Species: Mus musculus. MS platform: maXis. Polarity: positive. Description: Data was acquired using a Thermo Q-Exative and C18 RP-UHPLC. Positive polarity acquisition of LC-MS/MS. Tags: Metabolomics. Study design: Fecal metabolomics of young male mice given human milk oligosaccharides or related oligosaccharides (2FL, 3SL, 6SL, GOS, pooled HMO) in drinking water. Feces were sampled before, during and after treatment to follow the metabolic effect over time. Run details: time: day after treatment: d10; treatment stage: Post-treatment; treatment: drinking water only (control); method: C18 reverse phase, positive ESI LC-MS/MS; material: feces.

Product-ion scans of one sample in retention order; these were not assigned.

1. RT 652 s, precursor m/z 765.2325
765.234=100;
716.195=15;
716.531=14;
716.868=11;
717.203=11;
701.518=5;
717.538=5;
535.376=3;
598.428=3;
746.212=3;
410.764=3;
762.252=2;
489.363=2;
598.934=2;
536.380=2;
89.067=2;
599.437=2;
761.579=2;
467.344=2;
547.389=2;
717.878=2;
117.097=2

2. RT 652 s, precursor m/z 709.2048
667.831=100;
667.501=80;
424.300=50;
505.372=48;
409.291=40;
511.871=39;
115.083=39;
438.828=39;
686.845=38;
707.505=36;
108.095=35;
453.323=35;
496.354=35;
511.373=34;
482.843=34;
687.177=34;
540.896=32;
375.258=31;
431.307=31;
419.291=30;
453.823=27;
460.328=27

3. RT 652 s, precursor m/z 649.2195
649.220=100;
177.121=10;
397.282=10;
388.261=10;
497.829=9;
540.883=8;
475.339=8;
294.962=8;
409.281=8;
424.791=8;
645.952=7;
352.229=7;
389.771=7;
164.126=7;
474.347=7;
447.315=7;
621.439=7;
233.092=7;
468.829=7;
613.438=7;
620.950=6;
87.047=6

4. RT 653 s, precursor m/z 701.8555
701.855=100;
467.338=2;
409.291=2;
460.330=1;
621.456=1;
447.318=1;
380.274=1;
496.362=1;
371.264=1;
117.098=1;
389.273=1;
489.359=1;
518.372=1;
306.205=1;
489.861=1;
373.761=1;
433.304=1;
491.347=1;
233.191=1;
353.251=1;
549.392=1;
186.135=1

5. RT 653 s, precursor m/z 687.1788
687.179=100;
667.834=12;
667.494=11;
668.490=6;
389.275=4;
447.318=4;
668.167=3;
186.138=3;
679.494=3;
685.497=3;
554.403=3;
438.316=2;
545.405=2;
117.097=2;
505.364=2;
525.380=2;
621.454=2;
175.149=2;
371.266=2;
390.275=2;
313.211=2;
641.466=2

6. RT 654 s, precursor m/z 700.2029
447.318=100;
431.306=88;
679.504=81;
697.002=76;
460.829=75;
697.254=74;
489.345=74;
505.366=70;
433.304=68;
186.136=66;
621.455=65;
460.332=62;
409.288=62;
117.098=61;
467.336=61;
696.746=60;
697.505=59;
402.279=55;
375.256=52;
389.279=45;
380.270=45;
491.353=43

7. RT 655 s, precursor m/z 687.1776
687.179=100;
667.494=4;
389.280=3;
447.318=3;
667.832=3;
668.162=3;
679.495=3;
685.493=2;
621.455=2;
496.361=2;
409.295=2;
505.367=2;
175.143=2;
496.865=2;
380.270=2;
371.262=2;
438.814=2;
117.098=2;
525.380=2;
554.404=2;
467.844=1;
448.322=1

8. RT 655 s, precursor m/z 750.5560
750.556=100;
701.850=20;
702.186=13;
701.520=10;
702.860=4;
702.521=4;
417.293=3;
504.351=3;
475.324=3;
511.365=2;
730.863=2;
453.320=2;
448.356=2;
373.765=2;
431.310=2;
117.097=2;
686.503=2;
649.467=2;
409.289=2;
482.845=2;
445.809=2;
651.470=2

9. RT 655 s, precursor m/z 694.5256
460.328=100;
518.372=83;
117.097=76;
409.294=71;
380.264=54;
438.315=53;
467.336=50;
409.792=46;
375.259=46;
447.320=46;
489.349=44;
431.303=44;
175.145=37;
380.780=36;
389.275=34;
433.307=33;
233.196=32;
576.914=32;
505.370=31;
496.858=30;
373.259=30;
402.282=30

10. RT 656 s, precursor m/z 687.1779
687.178=100;
685.488=3;
438.312=2;
389.272=2;
505.367=2;
447.320=2;
525.379=2;
409.291=2;
467.338=2;
621.456=2;
117.095=2;
679.506=2;
175.143=2;
409.791=2;
496.361=2;
667.826=1;
496.860=1;
525.878=1;
667.497=1;
466.333=1;
322.222=1;
351.252=1

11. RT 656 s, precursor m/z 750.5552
750.555=100;
701.853=11;
701.518=8;
702.188=8;
702.522=4;
702.858=3;
438.310=3;
703.197=2;
563.413=2;
380.270=2;
640.489=2;
525.389=2;
446.312=2;
463.315=2;
491.343=2;
591.424=2;
117.097=2;
622.454=2;
738.585=1;
424.785=1;
562.397=1;
402.780=1

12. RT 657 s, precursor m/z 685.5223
447.322=100;
467.335=76;
389.274=67;
438.312=65;
682.842=60;
496.359=57;
525.382=56;
679.498=53;
682.499=53;
380.267=53;
371.259=45;
496.860=42;
409.295=41;
505.366=39;
506.371=38;
563.408=38;
438.817=37;
683.174=35;
621.455=35;
564.413=32;
313.218=31;
322.230=31

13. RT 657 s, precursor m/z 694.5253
460.330=100;
409.293=83;
489.351=81;
402.282=71;
447.319=70;
380.272=69;
433.304=69;
431.306=62;
467.335=60;
438.313=53;
518.871=53;
157.111=52;
409.792=52;
693.002=51;
351.246=50;
518.377=50;
505.367=48;
547.405=46;
460.832=45;
379.258=44;
489.854=43;
402.787=43

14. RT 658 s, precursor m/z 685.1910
679.503=100;
505.369=99;
389.275=97;
467.336=85;
447.321=82;
438.315=80;
563.411=80;
621.454=78;
409.292=71;
525.386=65;
496.858=61;
525.885=57;
331.232=53;
496.357=50;
380.267=47;
409.793=45;
682.505=45;
313.214=42;
175.143=42;
554.400=39;
466.332=38;
438.818=37

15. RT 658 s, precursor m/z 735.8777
735.877=100;
687.512=19;
686.845=16;
687.175=14;
687.839=6;
716.870=6;
380.767=4;
447.313=3;
688.183=3;
361.246=3;
483.345=3;
467.840=3;
687.910=3;
419.284=3;
685.515=3;
438.806=3;
473.332=3;
453.323=3;
656.985=3;
716.203=3;
389.267=3;
491.362=3

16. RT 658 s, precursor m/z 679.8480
467.336=100;
389.277=89;
409.291=87;
496.358=83;
380.271=82;
438.316=71;
117.098=70;
438.819=64;
447.321=62;
448.322=51;
525.378=51;
175.144=46;
467.839=43;
563.409=42;
157.112=41;
496.865=40;
554.900=39;
342.244=39;
351.246=39;
313.219=36;
554.404=36;
458.330=34

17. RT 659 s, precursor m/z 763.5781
686.837=100;
468.342=95;
717.190=69;
447.322=56;
351.245=54;
497.358=54;
716.201=54;
449.302=53;
313.220=50;
679.501=50;
507.348=48;
440.301=46;
535.388=46;
391.258=45;
157.113=44;
702.186=43;
372.259=40;
402.288=40;
409.784=39;
583.417=39;
331.226=38;
716.869=37

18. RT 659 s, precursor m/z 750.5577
750.558=100;
702.187=4;
701.857=3;
701.527=2;
702.850=2;
389.272=2;
737.549=2;
679.514=2;
554.408=2;
380.273=1;
505.361=1;
467.339=1;
504.860=1;
388.269=1;
447.322=1;
446.816=1;
686.841=1;
381.279=1;
438.317=1;
621.464=1;
475.345=1;
460.329=1

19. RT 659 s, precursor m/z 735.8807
735.882=100;
687.515=14;
687.179=10;
686.847=9;
687.851=5;
688.180=5;
482.346=4;
395.277=4;
497.360=3;
511.882=3;
117.097=2;
496.364=2;
598.444=2;
676.498=2;
540.403=2;
395.777=2;
685.752=2;
716.865=2;
467.327=2;
409.796=2;
447.324=2;
453.326=2

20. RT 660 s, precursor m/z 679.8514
380.271=100;
409.294=100;
389.278=87;
438.318=83;
438.819=71;
467.336=65;
447.319=62;
496.359=60;
505.366=55;
525.384=53;
380.775=48;
467.840=44;
313.218=42;
117.098=41;
554.407=40;
186.138=37;
409.792=33;
351.747=33;
244.180=33;
351.245=32;
400.282=30;
495.355=29

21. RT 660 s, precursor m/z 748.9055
702.188=100;
701.521=85;
701.858=82;
702.520=70;
467.339=35;
186.136=34;
446.314=33;
380.268=31;
438.322=29;
695.501=28;
447.325=28;
687.181=27;
737.548=27;
417.289=26;
475.338=26;
533.377=26;
679.510=25;
175.144=25;
496.861=24;
438.811=24;
409.291=23;
117.099=22

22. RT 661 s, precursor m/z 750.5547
750.556=100;
701.855=4;
702.185=3;
701.520=2;
496.359=2;
446.309=2;
686.838=2;
505.360=2;
380.264=2;
157.131=2;
389.273=2;
702.525=2;
417.286=1;
388.766=1;
554.399=1;
186.134=1;
157.115=1;
438.316=1;
447.320=1;
496.856=1;
504.866=1;
475.337=1

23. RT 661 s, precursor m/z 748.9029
701.856=100;
701.515=78;
702.184=65;
702.517=46;
562.405=43;
475.334=37;
438.312=35;
505.368=32;
417.289=32;
504.351=31;
745.539=31;
438.822=26;
702.850=26;
409.292=25;
686.848=25;
389.272=25;
687.524=25;
446.311=24;
621.457=22;
695.499=21;
467.338=21;
405.275=21

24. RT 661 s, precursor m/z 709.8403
687.177=100;
686.841=95;
687.511=72;
687.844=24;
688.180=13;
707.497=9;
707.753=7;
706.538=6;
688.519=5;
163.008=5;
687.303=5;
706.191=5;
707.970=4;
688.746=4;
687.036=4;
674.985=4;
708.026=4;
707.183=4;
706.852=4;
676.475=3;
690.505=3;
688.026=3

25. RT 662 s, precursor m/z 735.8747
735.874=100;
687.505=8;
686.838=6;
687.172=5;
453.318=2;
687.838=2;
733.021=2;
395.274=1;
511.868=1;
733.529=1;
438.310=1;
366.250=1;
525.379=1;
482.838=1;
424.298=1;
186.134=1;
482.343=1;
511.362=1;
447.317=1;
563.397=1;
506.365=1;
621.450=1

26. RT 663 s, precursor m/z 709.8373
687.171=100;
686.839=95;
687.505=94;
687.841=33;
688.167=16;
708.004=15;
706.181=10;
707.515=10;
707.182=10;
707.755=9;
706.855=8;
708.247=7;
688.509=7;
437.304=7;
687.619=6;
674.492=6;
674.979=5;
433.310=5;
505.348=5;
706.525=5;
689.111=5;
431.304=5

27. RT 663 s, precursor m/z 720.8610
720.861=100;
701.848=15;
701.511=15;
717.188=10;
447.323=10;
179.127=7;
467.328=6;
685.975=6;
351.233=6;
117.096=5;
409.308=5;
719.026=5;
315.211=5;
505.372=5;
389.272=5;
702.184=5;
375.257=5;
460.326=5;
699.518=5;
712.486=4;
446.309=4;
408.279=4

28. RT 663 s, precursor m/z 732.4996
687.175=100;
686.838=82;
687.509=48;
687.845=21;
482.340=16;
467.335=14;
447.316=13;
419.284=11;
175.142=10;
395.271=10;
621.456=10;
453.314=10;
688.170=9;
438.311=8;
688.511=8;
453.815=8;
679.491=8;
431.301=7;
351.246=7;
525.880=7;
505.365=7;
569.406=7

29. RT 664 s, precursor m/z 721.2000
721.200=100;
701.515=4;
431.307=4;
489.341=3;
389.281=3;
438.314=3;
179.120=3;
715.814=3;
467.340=3;
491.355=3;
719.424=3;
447.322=3;
434.312=3;
351.240=2;
719.518=2;
519.387=2;
403.781=2;
505.366=2;
719.260=2;
567.417=2;
313.216=2;
718.753=2

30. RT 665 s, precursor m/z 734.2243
687.171=100;
686.841=87;
687.506=63;
687.846=33;
409.287=25;
395.273=19;
496.354=18;
366.254=18;
679.495=17;
482.843=17;
467.335=17;
438.314=16;
540.386=15;
447.315=15;
482.344=14;
361.243=14;
709.513=14;
505.361=13;
380.264=13;
453.322=12;
460.320=11;
569.408=11
